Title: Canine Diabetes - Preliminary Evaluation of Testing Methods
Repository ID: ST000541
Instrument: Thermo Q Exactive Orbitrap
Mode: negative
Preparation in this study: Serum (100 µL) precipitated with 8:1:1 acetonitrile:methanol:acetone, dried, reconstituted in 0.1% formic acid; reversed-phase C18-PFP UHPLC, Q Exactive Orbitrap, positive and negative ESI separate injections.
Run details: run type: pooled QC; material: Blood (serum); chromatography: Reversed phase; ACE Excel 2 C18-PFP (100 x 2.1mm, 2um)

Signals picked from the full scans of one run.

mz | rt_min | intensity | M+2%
118.9986 | 1.93 | 1.1e6 | -
259.0069 | 1.95 | 6.3e5 | -
213.0012 | 1.95 | 4.6e5 | -
408.9567 | 1.96 | 3.6e5 | -
318.9616 | 1.96 | 2.8e5 | -
302.9968 | 1.96 | 1.9e6 | 4
274.9719 | 1.96 | 4.2e5 | -
72.9925 | 2.21 | 3.3e5 | -
188.9129 | 2.21 | 2.6e5 | -
146.9611 | 2.23 | 3.3e5 | -
152.0466 | 2.23 | 9.6e5 | -
156.9754 | 2.23 | 9.1e5 | -
96.9598 | 2.23 | 5.4e5 | -
96.9693 | 2.23 | 4.5e5 | -
122.9758 | 2.23 | 3.1e5 | -
133.0143 | 2.23 | 2.7e5 | -
165.0226 | 2.24 | 1.0e7 | 4
135.0122 | 2.24 | 3.5e6 | 4
124.9914 | 2.24 | 1.0e6 | 5
276.9998 | 2.24 | 2.9e5 | -
108.9964 | 2.24 | 6.1e5 | 5
255.0179 | 2.24 | 5.0e5 | 5
72.9925 | 2.24 | 3.4e5 | -
233.0099 | 2.24 | 3.0e5 | 7
218.9458 | 2.25 | 5.8e5 | -
121.0328 | 2.26 | 6.5e6 | 1
117.0193 | 2.27 | 4.2e5 | -
232.9026 | 2.37 | 3.0e5 | -
220.9394 | 2.54 | 1.7e6 | -
312.9425 | 3.21 | 3.3e5 | -
186.0866 | 3.38 | 4.6e5 | -
180.0666 | 3.38 | 2.6e5 | -
72.9925 | 3.44 | 2.9e5 | -
142.0509 | 3.80 | 1.0e6 | -
262.9355 | 4.13 | 5.4e5 | -
306.9255 | 4.29 | 1.2e6 | -
110.9699 | 4.35 | 1.5e6 | -
172.9404 | 4.64 | 2.8e5 | -
200.9652 | 4.72 | 3.1e6 | -
72.9925 | 4.78 | 2.6e5 | -
88.9876 | 4.99 | 6.2e7 | 1
72.9925 | 5.03 | 2.5e5 | -
228.9600 | 5.20 | 4.0e5 | -
116.9829 | 5.20 | 6.3e6 | -
134.9937 | 5.42 | 3.0e5 | -
89.0097 | 5.54 | 2.7e5 | -
72.9925 | 5.98 | 7.0e5 | -
100.0038 | 6.07 | 1.5e6 | -
85.0040 | 6.20 | 1.4e6 | -
84.0087 | 6.20 | 3.6e5 | -
103.0035 | 6.26 | 3.6e5 | -
170.0918 | 6.27 | 7.9e5 | -
164.0717 | 6.27 | 3.8e5 | -
130.0146 | 6.31 | 5.4e5 | -
84.0087 | 6.39 | 4.1e5 | -
88.0037 | 6.40 | 8.3e5 | -
114.0196 | 6.57 | 2.5e5 | -
141.0306 | 6.80 | 2.8e5 | -
83.0246 | 6.89 | 1.0e6 | -
193.0175 | 6.89 | 9.1e5 | 5
147.0122 | 6.89 | 4.0e5 | -
165.0227 | 6.89 | 3.0e5 | 5
363.0368 | 7.27 | 6.1e5 | 5
111.0087 | 7.27 | 4.2e6 | 1
295.0491 | 7.27 | 3.7e6 | 3
173.0091 | 7.27 | 3.6e6 | 1
132.8679 | 7.29 | 7.3e5 | -
136.8629 | 7.29 | 2.7e5 | -
134.8654 | 7.32 | 7.3e5 | -
164.8361 | 7.35 | 3.3e5 | -
295.0491 | 7.35 | 2.2e7 | 4
363.0368 | 7.35 | 1.1e6 | 5
160.8421 | 7.35 | 1.1e6 | 92
111.0082 | 7.35 | 3.7e5 | -
379.0016 | 7.35 | 3.0e5 | 8
242.9433 | 7.54 | 4.9e5 | -
274.0888 | 7.63 | 3.3e6 | 2
435.1919 | 7.63 | 9.4e5 | 8
336.0592 | 7.63 | 6.5e5 | 3
220.9394 | 7.63 | 3.7e5 | 4
342.0760 | 7.63 | 3.0e5 | 2
206.1013 | 7.64 | 1.4e7 | 1
203.0827 | 7.64 | 2.2e6 | -
413.2100 | 7.64 | 1.2e6 | 7
205.0952 | 7.64 | 4.4e5 | -
264.0600 | 7.64 | 4.1e5 | 30
410.1912 | 7.64 | 3.7e5 | -
432.1731 | 7.64 | 2.8e5 | 23
271.0699 | 7.64 | 5.6e5 | -
87.0084 | 7.65 | 2.8e5 | -
87.0084 | 7.89 | 2.6e5 | -
218.1013 | 8.10 | 4.2e5 | -
165.0193 | 8.17 | 4.9e5 | -
111.0088 | 8.23 | 4.4e5 | -
173.0091 | 8.23 | 2.8e5 | -
232.1170 | 8.24 | 3.8e5 | -
180.9732 | 8.24 | 4.6e5 | -
242.9433 | 8.39 | 6.1e5 | -
164.9272 | 8.39 | 5.5e5 | -
102.9566 | 8.40 | 4.5e5 | -
323.0441 | 8.42 | 1.0e6 | 3
160.8421 | 8.49 | 1.7e6 | 95
164.8360 | 8.49 | 5.2e5 | -
322.0517 | 8.50 | 4.9e5 | -
300.0699 | 8.51 | 3.5e6 | 2
232.0825 | 8.51 | 1.4e8 | 2
158.0095 | 8.51 | 2.0e7 | 1
487.1547 | 8.51 | 2.0e6 | 4
115.0035 | 8.51 | 1.8e6 | -
114.0195 | 8.51 | 1.2e6 | -
316.0349 | 8.51 | 8.5e5 | -
71.0131 | 8.51 | 3.4e5 | -
290.0410 | 8.52 | 4.2e5 | -
160.8421 | 8.53 | 1.5e6 | 87
164.8361 | 8.53 | 4.1e5 | -
173.0819 | 8.56 | 1.3e6 | 1
180.9731 | 8.61 | 4.7e5 | -
209.0455 | 8.63 | 4.8e5 | 1
361.2232 | 8.71 | 5.8e5 | 3
171.0663 | 8.75 | 5.7e5 | -
242.9433 | 8.85 | 6.3e5 | -
261.1342 | 8.88 | 2.6e5 | -
174.9560 | 8.92 | 4.8e6 | -
164.9272 | 8.92 | 5.5e5 | -
361.2232 | 9.01 | 7.1e5 | -
187.0975 | 9.22 | 4.2e6 | 1
209.0794 | 9.22 | 4.8e5 | 1
343.2125 | 9.48 | 2.6e5 | -
167.1295 | 9.69 | 2.7e5 | -
102.9566 | 9.81 | 5.2e5 | -
201.1132 | 9.85 | 6.9e5 | 1
305.0881 | 9.96 | 6.0e5 | 2
209.0368 | 9.96 | 5.7e5 | -
141.0495 | 9.97 | 9.5e6 | 1
226.0271 | 9.97 | 4.1e5 | -
140.0431 | 9.98 | 7.0e5 | -
92.0250 | 10.00 | 2.6e5 | -
173.1183 | 10.03 | 3.7e5 | -
106.0409 | 10.04 | 1.7e6 | -
319.1298 | 10.04 | 5.2e5 | 3
109.0407 | 10.04 | 3.8e5 | -
83.0246 | 10.04 | 1.0e6 | -
88.9877 | 10.04 | 8.2e5 | -
196.0250 | 10.29 | 2.4e6 | 1
215.1287 | 10.44 | 4.3e5 | -
449.2756 | 10.47 | 6.6e5 | 4
181.0870 | 10.54 | 4.4e5 | -
146.9386 | 10.54 | 4.6e5 | -
242.1761 | 10.55 | 9.7e5 | 1
168.0302 | 10.56 | 6.1e5 | 1
449.2757 | 10.59 | 6.3e5 | 5
225.1496 | 10.62 | 8.9e5 | 1
335.1248 | 10.67 | 3.0e5 | 3
156.0666 | 10.88 | 9.0e7 | 1
230.1396 | 10.88 | 5.3e7 | 1
298.1270 | 10.88 | 5.3e6 | 3
483.2687 | 10.88 | 2.8e6 | 5
288.0983 | 10.88 | 9.1e5 | 33
360.0977 | 10.88 | 7.2e5 | -
366.1142 | 10.88 | 6.3e5 | -
276.1449 | 10.88 | 6.3e5 | -
157.0640 | 10.88 | 3.3e5 | -
266.1163 | 10.88 | 2.7e5 | 33
551.2559 | 10.88 | 2.5e5 | -
461.2869 | 10.88 | 1.2e6 | 5
84.0811 | 10.88 | 2.6e5 | -
315.1174 | 10.89 | 4.0e5 | -
329.2332 | 10.95 | 5.3e6 | 3
397.2205 | 10.95 | 4.2e5 | 3
190.9284 | 11.03 | 6.7e5 | -
449.2757 | 11.06 | 3.7e5 | -
329.2332 | 11.07 | 5.1e6 | 3
397.2205 | 11.07 | 4.4e5 | 4
288.1451 | 11.18 | 7.1e5 | 2
214.0720 | 11.18 | 3.4e5 | -
169.0870 | 11.21 | 1.3e6 | 1
213.0152 | 11.25 | 8.0e5 | 2
227.1288 | 11.28 | 2.7e5 | -
288.1452 | 11.29 | 5.6e5 | 2
214.0721 | 11.29 | 4.1e5 | -
192.9286 | 11.35 | 2.9e5 | -
146.9234 | 11.36 | 3.2e5 | -
91.0032 | 11.44 | 8.8e6 | -
433.0928 | 11.44 | 4.9e5 | -
372.1255 | 11.44 | 8.4e5 | -
401.1108 | 11.45 | 3.2e5 | -
399.1222 | 11.45 | 2.8e5 | -
339.1115 | 11.45 | 1.1e6 | -
955.3847 | 11.45 | 4.1e5 | 14
303.1349 | 11.45 | 1.0e8 | 2
229.0617 | 11.45 | 8.2e7 | 1
607.2771 | 11.45 | 2.7e7 | 8
629.2590 | 11.45 | 6.0e6 | 9
142.0660 | 11.45 | 1.4e6 | -
186.0561 | 11.45 | 1.3e6 | -
349.1402 | 11.45 | 9.4e5 | -
130.0657 | 11.45 | 2.9e5 | -
933.4027 | 11.45 | 2.6e5 | 10
100.0035 | 11.45 | 2.6e5 | -
88.9876 | 11.46 | 2.5e5 | -
341.1088 | 11.46 | 3.2e5 | -
371.1222 | 11.47 | 4.2e6 | -
361.0937 | 11.47 | 5.9e5 | 33
162.8390 | 11.47 | 3.1e5 | -
439.1094 | 11.48 | 3.6e5 | -
106.0409 | 11.49 | 1.1e6 | -
243.1600 | 11.50 | 2.9e5 | -
190.9284 | 11.52 | 6.4e5 | -
174.9560 | 11.53 | 3.0e6 | -
242.9433 | 11.54 | 3.8e5 | -
146.9386 | 11.55 | 4.3e5 | -
164.9272 | 11.59 | 2.9e5 | -
329.2332 | 11.66 | 4.0e6 | 3
180.9730 | 11.66 | 3.9e5 | -
397.2206 | 11.66 | 3.3e5 | -
102.9566 | 11.92 | 5.0e5 | -
314.1609 | 11.95 | 4.6e5 | 2
240.0877 | 11.95 | 2.5e5 | -
309.1707 | 12.01 | 4.2e5 | -
293.1758 | 12.12 | 5.0e6 | 2
361.1632 | 12.12 | 3.8e5 | 3
309.1707 | 12.17 | 9.2e5 | 2
207.1389 | 12.19 | 2.9e5 | -
146.9660 | 12.19 | 2.5e5 | -
435.2963 | 12.33 | 2.9e5 | 5
129.9758 | 12.42 | 3.0e5 | -
309.1707 | 12.51 | 4.1e5 | -
191.1077 | 12.57 | 4.9e5 | -
239.1288 | 12.60 | 8.7e5 | 2
311.1864 | 12.68 | 8.8e5 | 3
315.2539 | 12.70 | 3.8e5 | 3
412.9664 | 12.70 | 4.7e5 | -
361.1631 | 12.76 | 6.0e5 | 3
293.1758 | 12.76 | 8.6e6 | 2
315.2538 | 12.78 | 9.0e5 | 3
313.0784 | 12.79 | 3.5e5 | 15
163.8974 | 12.88 | 4.9e5 | -
173.9260 | 12.91 | 5.7e5 | -
315.2538 | 12.95 | 4.6e6 | 3
383.2414 | 12.95 | 3.1e5 | 5
295.1549 | 12.99 | 2.7e5 | -
119.9075 | 13.01 | 3.5e5 | -
265.1477 | 13.11 | 4.5e5 | -
106.0409 | 13.11 | 1.0e6 | -
293.1757 | 13.13 | 7.9e5 | 3
129.9364 | 13.15 | 3.9e5 | -
224.0927 | 13.18 | 2.6e5 | -
277.1807 | 13.23 | 2.6e5 | -
194.0821 | 13.31 | 2.5e6 | 1
277.1443 | 13.53 | 1.3e6 | 3
231.9315 | 13.62 | 3.6e5 | -
311.1685 | 13.73 | 3.1e5 | -
165.0407 | 13.89 | 5.7e5 | -
99.9254 | 13.94 | 3.1e5 | -
221.1545 | 13.98 | 1.0e6 | -
99.9254 | 14.14 | 3.3e5 | -
99.9254 | 14.18 | 3.2e5 | -
233.1545 | 14.20 | 9.3e5 | -
107.0361 | 14.26 | 3.4e5 | -
239.0674 | 14.33 | 1.0e6 | 2
803.5639 | 14.36 | 4.9e5 | -
99.9254 | 14.38 | 3.3e5 | -
299.2590 | 14.45 | 8.9e5 | 2
99.9254 | 14.51 | 3.4e5 | -
299.2590 | 14.58 | 6.0e5 | 3
831.5951 | 14.72 | 4.4e5 | -
827.5640 | 14.74 | 5.4e5 | -
99.9254 | 14.76 | 3.4e5 | -
802.5604 | 14.80 | 9.7e5 | -
239.0594 | 14.81 | 7.5e5 | -
852.5760 | 14.82 | 4.7e5 | -
99.9254 | 14.82 | 3.3e5 | -
830.5915 | 14.86 | 8.6e5 | -
826.5606 | 14.92 | 1.0e6 | -
804.5727 | 14.92 | 3.3e5 | -
99.9254 | 15.05 | 3.5e5 | -
83.0246 | 15.07 | 4.9e5 | -
250.1446 | 15.23 | 1.2e6 | 2
99.9254 | 15.26 | 3.6e5 | -
92.0250 | 15.27 | 2.7e5 | -
99.9254 | 15.39 | 3.7e5 | -
106.0409 | 15.42 | 4.1e6 | -
83.0246 | 15.42 | 6.5e5 | -
145.0518 | 15.42 | 3.3e5 | -
118.9268 | 15.51 | 1.2e6 | -
99.9254 | 15.54 | 3.7e5 | -
118.9326 | 15.55 | 4.1e5 | -
99.9253 | 15.61 | 3.8e5 | -
99.9253 | 15.65 | 3.6e5 | -
99.9253 | 15.66 | 3.7e5 | -
239.0595 | 15.67 | 6.6e5 | -
313.0783 | 15.67 | 3.2e5 | -
99.9253 | 15.69 | 3.5e5 | -
99.9253 | 15.70 | 3.4e5 | -
83.0246 | 15.70 | 5.2e5 | -
216.8535 | 15.71 | 1.4e6 | -
99.9254 | 15.76 | 3.8e5 | -
115.9208 | 15.79 | 1.3e6 | -
106.0409 | 15.80 | 4.1e6 | 1
145.0518 | 15.80 | 4.5e5 | -
130.0410 | 15.80 | 4.0e5 | -
109.0406 | 15.80 | 3.9e5 | -
116.0255 | 15.80 | 3.8e5 | -
131.0364 | 15.80 | 3.7e5 | -
120.0566 | 15.80 | 3.0e5 | -
134.8947 | 15.82 | 6.2e6 | -
132.9002 | 15.83 | 3.2e5 | -
100.9334 | 15.85 | 7.0e6 | -
135.8947 | 15.85 | 7.4e5 | -
256.8462 | 15.85 | 4.9e5 | -
136.8916 | 15.85 | 2.1e6 | -
218.8532 | 15.87 | 4.6e5 | -
217.8537 | 15.87 | 3.3e5 | -
99.9253 | 15.88 | 3.6e5 | -
117.9286 | 15.88 | 5.3e6 | -
146.9231 | 15.89 | 1.1e6 | -
148.9187 | 15.92 | 4.3e5 | -
184.9158 | 15.93 | 8.1e5 | -
116.9285 | 15.93 | 4.6e7 | -
114.9342 | 15.93 | 2.5e6 | -
99.9253 | 15.93 | 3.9e5 | -
99.9253 | 15.98 | 3.8e5 | -
131.0363 | 16.00 | 4.4e5 | -
107.0441 | 16.00 | 2.8e5 | -
120.0566 | 16.00 | 2.8e5 | -
83.0246 | 16.06 | 6.7e5 | -
107.0361 | 16.06 | 5.3e5 | -
92.0250 | 16.06 | 3.9e5 | -
106.0409 | 16.09 | 4.6e6 | -
145.0518 | 16.09 | 4.2e5 | -
99.9253 | 16.09 | 3.3e5 | -
99.9253 | 16.14 | 3.2e5 | -
99.9253 | 16.22 | 3.0e5 | -
130.0411 | 16.30 | 4.3e5 | -
878.5918 | 16.37 | 6.3e5 | -
99.9253 | 16.40 | 3.1e5 | -
879.5952 | 16.41 | 3.7e5 | -
99.9254 | 16.44 | 3.0e5 | -
106.0409 | 16.56 | 6.5e6 | -
145.0518 | 16.56 | 5.5e5 | -
109.0406 | 16.56 | 5.4e5 | -
131.0364 | 16.56 | 5.3e5 | -
130.0411 | 16.56 | 4.7e5 | -
120.0567 | 16.56 | 3.4e5 | -
136.0515 | 16.56 | 3.0e5 | -
122.0360 | 16.56 | 2.9e5 | -
132.0566 | 16.56 | 2.6e5 | -
117.0203 | 16.56 | 2.6e5 | -
850.5606 | 16.56 | 7.1e5 | -
99.9254 | 16.60 | 3.1e5 | -
851.5639 | 16.60 | 3.8e5 | -
83.0246 | 16.61 | 6.2e5 | -
313.0784 | 16.68 | 5.3e5 | 16
854.5914 | 16.70 | 7.8e5 | -
855.5948 | 16.72 | 4.0e5 | -
99.9254 | 16.73 | 3.4e5 | -
99.9253 | 16.76 | 3.3e5 | -
98.9389 | 16.80 | 2.7e5 | -
141.9237 | 16.84 | 2.7e5 | -
134.8654 | 16.87 | 1.8e6 | -
831.5951 | 16.87 | 4.7e5 | -
144.9234 | 16.87 | 7.4e6 | -
132.8679 | 16.87 | 1.7e6 | -
99.9253 | 16.87 | 3.4e5 | -
149.9944 | 16.87 | 5.5e5 | -
100.9606 | 16.88 | 5.8e5 | -
142.9290 | 16.88 | 3.8e5 | -
101.9335 | 16.88 | 9.5e5 | -
145.9233 | 16.88 | 8.5e5 | -
136.8628 | 16.88 | 6.6e5 | -
160.9353 | 16.91 | 7.8e5 | -
99.9253 | 16.92 | 3.2e5 | -
135.9709 | 16.93 | 8.4e5 | -
828.5755 | 16.96 | 6.2e5 | -
830.5915 | 16.98 | 9.7e5 | -
803.5638 | 16.98 | 5.3e5 | -
112.9856 | 16.99 | 7.9e6 | -
800.5449 | 16.99 | 2.9e5 | -
99.9253 | 16.99 | 3.0e5 | -
192.9286 | 17.00 | 9.4e5 | -
802.5603 | 17.00 | 1.1e6 | -
194.9241 | 17.00 | 3.9e5 | -
804.5732 | 17.00 | 3.2e5 | -
129.0331 | 17.02 | 6.1e5 | -
98.0357 | 17.02 | 2.5e5 | -
131.0362 | 17.02 | 2.2e7 | 2
83.0246 | 17.02 | 2.2e7 | -
106.0409 | 17.02 | 1.4e7 | 1
92.0250 | 17.02 | 9.5e6 | -
122.0360 | 17.02 | 5.4e6 | -
110.0358 | 17.02 | 5.3e6 | -
107.0361 | 17.02 | 4.1e6 | -
145.0519 | 17.02 | 3.9e6 | 2
133.0519 | 17.02 | 3.9e6 | -
130.0285 | 17.02 | 2.9e6 | -
147.0311 | 17.02 | 2.3e6 | -
119.0488 | 17.02 | 2.1e6 | 30
170.0472 | 17.02 | 2.0e6 | -
158.0471 | 17.02 | 2.0e6 | -
172.0628 | 17.02 | 1.8e6 | -
